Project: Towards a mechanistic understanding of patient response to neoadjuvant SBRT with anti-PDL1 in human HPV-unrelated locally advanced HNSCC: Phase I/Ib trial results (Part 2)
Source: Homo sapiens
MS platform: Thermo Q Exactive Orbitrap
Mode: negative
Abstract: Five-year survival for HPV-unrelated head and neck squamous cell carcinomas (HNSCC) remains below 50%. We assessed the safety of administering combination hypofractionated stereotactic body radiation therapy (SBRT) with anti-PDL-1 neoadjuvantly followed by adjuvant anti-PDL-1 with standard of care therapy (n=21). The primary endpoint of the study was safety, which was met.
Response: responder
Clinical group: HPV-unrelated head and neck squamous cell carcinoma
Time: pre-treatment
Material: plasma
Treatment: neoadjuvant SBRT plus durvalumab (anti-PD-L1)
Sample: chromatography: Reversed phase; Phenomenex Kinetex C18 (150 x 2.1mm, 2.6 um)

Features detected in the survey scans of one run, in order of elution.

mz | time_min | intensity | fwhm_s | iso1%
114.008 | 2.67 | 1.1e5 | 3 | -
172.014 | 2.67 | 2.4e4 | 11 | -
178.036 | 2.67 | 2.3e4 | 4 | -
172.070 | 2.67 | 3.5e4 | 3 | -
239.032 | 2.67 | 2.2e4 | 5 | -
277.059 | 2.67 | 1.9e4 | 5 | -
179.020 | 2.68 | 2.7e4 | 4 | -
91.005 | 2.68 | 2.6e4 | 7 | -
255.100 | 2.68 | 2.5e4 | 4 | -
162.053 | 2.68 | 2.4e4 | 10 | -
148.070 | 2.68 | 2.3e4 | 11 | -
188.045 | 2.68 | 2.0e4 | 3 | -
212.021 | 2.68 | 1.9e4 | 3 | -
507.441 | 2.69 | 1.3e5 | 1 | -
299.223 | 2.69 | 1.2e5 | 2 | -
349.205 | 2.69 | 6.8e4 | 2 | -
191.093 | 2.69 | 2.2e4 | 1 | -
198.029 | 2.70 | 2.5e4 | 15 | -
160.910 | 2.70 | 2.1e4 | 13 | -
241.120 | 2.70 | 2.1e4 | 2 | -
534.409 | 2.70 | 3.5e4 | 3 | -
276.100 | 2.70 | 2.6e4 | 2 | -
366.268 | 2.70 | 2.4e4 | 4 | -
170.059 | 2.71 | 1.7e4 | 2 | -
154.027 | 2.71 | 1.2e5 | 11 | -
164.057 | 2.71 | 2.8e4 | 10 | -
174.049 | 2.71 | 2.4e4 | 4 | -
197.065 | 2.71 | 2.1e4 | 5 | -
127.016 | 2.72 | 2.7e4 | 5 | -
174.053 | 2.72 | 2.7e4 | 4 | -
114.008 | 2.73 | 9.3e4 | 4 | -
231.042 | 2.73 | 1.8e4 | 2 | -
173.070 | 2.73 | 1.7e4 | 3 | -
148.070 | 2.74 | 2.2e4 | 6 | -
103.029 | 2.74 | 2.1e4 | 4 | -
188.045 | 2.74 | 2.0e4 | 4 | -
375.220 | 2.75 | 6.6e4 | 2 | -
136.890 | 2.75 | 5.5e4 | 2 | -
199.081 | 2.75 | 2.0e4 | 5 | -
329.248 | 2.75 | 8.8e4 | 2 | -
134.018 | 2.75 | 2.4e4 | 7 | -
152.009 | 2.75 | 2.3e4 | 4 | -
127.016 | 2.76 | 2.6e4 | 3 | -
194.021 | 2.77 | 2.4e4 | 3 | -
122.071 | 2.77 | 2.4e4 | 5 | -
164.057 | 2.77 | 2.1e4 | 2 | -
150.041 | 2.77 | 1.9e4 | 5 | -
121.998 | 2.79 | 1.7e5 | 3 | -
114.018 | 2.79 | 3.0e4 | 3 | -
104.000 | 2.79 | 2.8e4 | 6 | -
139.014 | 2.79 | 2.7e4 | 10 | -
191.093 | 2.79 | 2.6e4 | 9 | -
109.027 | 2.79 | 2.5e4 | 6 | -
178.036 | 2.79 | 2.1e4 | 4 | -
228.063 | 2.81 | 2.0e4 | 7 | -
162.053 | 2.81 | 2.0e4 | 4 | -
186.053 | 2.81 | 2.0e4 | 5 | -
166.025 | 2.81 | 1.8e4 | 5 | -
124.026 | 2.81 | 1.7e4 | 3 | -
178.049 | 2.82 | 1.9e4 | 4 | -
185.010 | 2.82 | 3.0e4 | 10 | -
277.095 | 2.82 | 2.6e4 | 5 | -
291.111 | 2.82 | 2.0e4 | 3 | -
365.264 | 2.83 | 1.2e5 | 7 | -
533.406 | 2.83 | 9.5e4 | 16 | 36
283.264 | 2.83 | 9.0e4 | 39 | -
519.390 | 2.83 | 7.8e4 | 16 | 37
861.550 | 2.83 | 6.4e4 | 13 | -
802.560 | 2.83 | 5.6e4 | 10 | -
467.286 | 2.83 | 4.0e4 | 5 | -
136.890 | 2.83 | 4.0e4 | 3 | -
818.590 | 2.83 | 3.6e4 | 19 | -
804.575 | 2.83 | 3.2e4 | 15 | -
254.116 | 2.83 | 2.7e4 | 4 | -
155.001 | 2.83 | 2.6e4 | 8 | -
215.104 | 2.83 | 2.3e4 | 9 | -
761.581 | 2.83 | 2.3e4 | 3 | -
276.100 | 2.83 | 2.1e4 | 6 | -
247.048 | 2.83 | 2.0e4 | 6 | -
816.575 | 2.84 | 5.0e4 | 6 | -
835.534 | 2.84 | 3.8e4 | 15 | -
325.184 | 2.84 | 2.7e4 | 5 | -
453.270 | 2.84 | 1.8e4 | 7 | -
154.027 | 2.85 | 1.2e5 | 6 | -
174.049 | 2.85 | 2.8e4 | 3 | -
186.030 | 2.85 | 2.7e4 | 6 | -
192.015 | 2.85 | 2.7e4 | 4 | -
152.009 | 2.85 | 2.4e4 | 7 | -
174.005 | 2.85 | 2.4e4 | 3 | -
166.025 | 2.85 | 1.9e4 | 2 | -
110.023 | 2.86 | 2.8e4 | 2 | -
237.064 | 2.86 | 2.1e4 | 3 | -
186.053 | 2.89 | 2.4e4 | 6 | -
268.095 | 2.89 | 1.7e4 | 2 | -
255.063 | 2.90 | 3.5e4 | 14 | -
116.011 | 2.90 | 2.9e4 | 4 | -
268.059 | 2.90 | 2.9e4 | 4 | -
188.045 | 2.90 | 2.5e4 | 6 | -
205.026 | 2.90 | 2.4e4 | 9 | -
279.075 | 2.92 | 2.7e4 | 15 | -
